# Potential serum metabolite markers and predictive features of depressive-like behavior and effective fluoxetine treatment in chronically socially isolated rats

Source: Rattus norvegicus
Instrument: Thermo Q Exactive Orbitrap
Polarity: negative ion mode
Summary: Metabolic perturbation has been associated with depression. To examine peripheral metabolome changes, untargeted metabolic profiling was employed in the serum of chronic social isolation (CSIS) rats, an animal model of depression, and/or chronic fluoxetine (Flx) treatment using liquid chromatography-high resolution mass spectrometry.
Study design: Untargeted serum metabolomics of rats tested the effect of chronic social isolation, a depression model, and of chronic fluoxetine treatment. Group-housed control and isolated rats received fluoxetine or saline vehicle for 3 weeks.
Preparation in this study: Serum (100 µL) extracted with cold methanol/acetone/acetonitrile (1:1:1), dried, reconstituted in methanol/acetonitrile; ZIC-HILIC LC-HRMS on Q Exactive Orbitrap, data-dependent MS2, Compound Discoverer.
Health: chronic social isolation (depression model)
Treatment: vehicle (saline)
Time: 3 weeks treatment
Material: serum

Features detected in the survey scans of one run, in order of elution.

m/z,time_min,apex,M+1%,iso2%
224.8274,28.19,1.8e4,-,-
89.0221,28.30,1.2e5,-,-
86.0002,28.36,2.5e5,-,-
75.0089,28.36,1.7e5,-,-
132.8690,28.36,1.5e5,-,-
259.8160,28.36,1.4e5,-,-
116.9085,28.36,1.3e5,-,-
91.0293,28.36,1.2e5,-,-
66.0097,28.36,1.1e5,-,-
83.0255,28.36,9.0e4,-,-
178.8813,28.36,6.8e4,-,-
180.8797,28.36,2.9e4,-,-
256.8220,28.36,2.5e4,-,-
163.9092,28.36,2.4e4,-,-
196.8119,28.36,1.8e4,-,-
164.8399,28.36,1.2e4,-,-
323.7353,28.36,9.5e3,-,-
223.8398,28.36,9.2e3,-,-
129.0570,28.41,1.6e5,-,-
89.0344,28.41,2.4e4,-,-
159.8461,28.58,9.1e3,-,-
90.0283,28.64,5.1e5,-,-
119.9482,28.64,1.5e5,-,-
118.9054,28.64,1.3e5,-,-
89.0224,28.64,1.2e5,-,-
201.8027,28.64,7.8e4,-,-
193.8161,28.64,3.5e4,-,-
243.8993,28.64,3.4e4,-,-
89.0472,28.64,3.1e4,-,-
213.8898,28.64,1.5e4,-,-
89.0344,28.69,1.6e4,-,-
200.8061,28.81,1.1e4,-,-
215.8864,28.81,9.2e3,-,-
75.0089,28.86,1.5e5,-,-
86.0002,28.92,2.3e5,-,-
119.9482,28.92,1.8e5,-,-
71.0139,28.98,5.0e4,-,-
89.0029,28.98,2.6e4,-,-
218.8768,28.98,7.8e3,-,-
216.8810,29.15,1.2e4,-,-
132.8691,29.20,1.1e5,-,-
83.0255,29.20,9.7e4,-,-
66.0097,29.20,9.7e4,-,-
120.9025,29.20,5.0e4,-,-
73.9707,29.20,4.7e4,-,-
75.0089,29.26,1.3e5,-,-
129.0570,29.32,1.0e5,-,-
116.9086,29.37,1.2e5,-,-
103.0411,29.37,1.0e5,-,-
115.9220,29.37,5.0e4,-,-
89.0475,29.43,2.7e4,-,-
89.0344,29.49,1.7e4,-,-
160.8430,29.54,3.4e5,-,-
103.0411,29.60,9.7e4,-,-
134.8959,29.60,9.3e4,-,-
115.9220,29.60,6.0e4,-,-
89.0361,29.60,9.5e3,-,-
91.0029,29.60,8.6e3,-,-
90.0105,29.60,7.5e3,-,-
118.9055,29.66,1.2e5,-,-
75.0090,29.72,9.4e4,-,-
92.0351,29.77,2.6e5,-,-
137.0257,29.77,2.1e4,-,-
89.0035,29.83,1.4e4,-,-
90.0284,29.95,3.3e5,-,-
162.8430,29.95,8.2e3,-,-
89.0479,30.01,1.9e4,-,-
103.0411,30.18,6.9e4,-,-
145.0518,30.24,3.6e4,-,-
150.8876,30.24,1.1e4,-,-
152.8847,30.30,1.2e4,-,-
86.0002,30.48,2.5e5,-,-
75.0089,30.48,9.8e4,-,-
132.8691,30.54,1.0e5,-,-
121.9453,30.54,8.3e4,-,-
89.0279,30.54,7.0e4,-,-
134.8959,30.60,1.0e5,-,-
89.0026,30.60,1.7e4,-,-
94.9258,30.65,1.1e5,-,-
83.0255,30.65,1.0e5,-,-
66.0097,30.65,9.0e4,-,-
103.0411,30.65,6.8e4,-,-
129.0570,30.65,6.7e4,-,-
144.9245,30.65,4.8e4,-,-
89.0480,30.77,1.3e4,-,-
86.0001,30.95,2.7e5,-,-
96.0099,30.95,5.5e4,-,-
129.0570,31.18,7.1e4,-,-
89.0163,31.18,1.1e4,-,-
92.0351,31.24,2.1e5,-,-
132.8691,31.30,1.5e5,-,-
134.8959,31.30,1.4e5,-,-
144.9245,31.30,5.3e4,-,-
137.0257,31.30,1.6e4,-,-
87.0094,31.36,2.9e5,-,-
90.0282,31.36,2.4e5,-,-
89.0025,31.36,1.6e4,-,-
103.0411,31.66,5.5e4,-,-
86.0002,31.72,2.8e5,-,-
116.9085,31.72,1.7e5,1,104
83.0255,31.72,1.0e5,-,-
66.0097,31.72,9.2e4,-,-
120.9025,31.72,6.1e4,-,-
138.0320,31.72,3.7e4,-,-
89.0342,31.72,1.1e4,-,-
137.0257,31.78,1.5e4,-,-
91.0043,31.89,3.2e5,-,-
144.9246,32.19,5.7e4,-,-
134.8961,32.25,9.8e4,-,-
137.0258,32.25,1.5e4,-,-
138.0321,32.31,3.4e4,-,-
160.8430,32.55,2.5e5,-,-
137.0257,32.61,1.3e4,-,-
162.8432,32.67,9.3e3,-,-
144.9246,32.73,5.5e4,-,-
89.0158,32.73,8.4e3,-,-
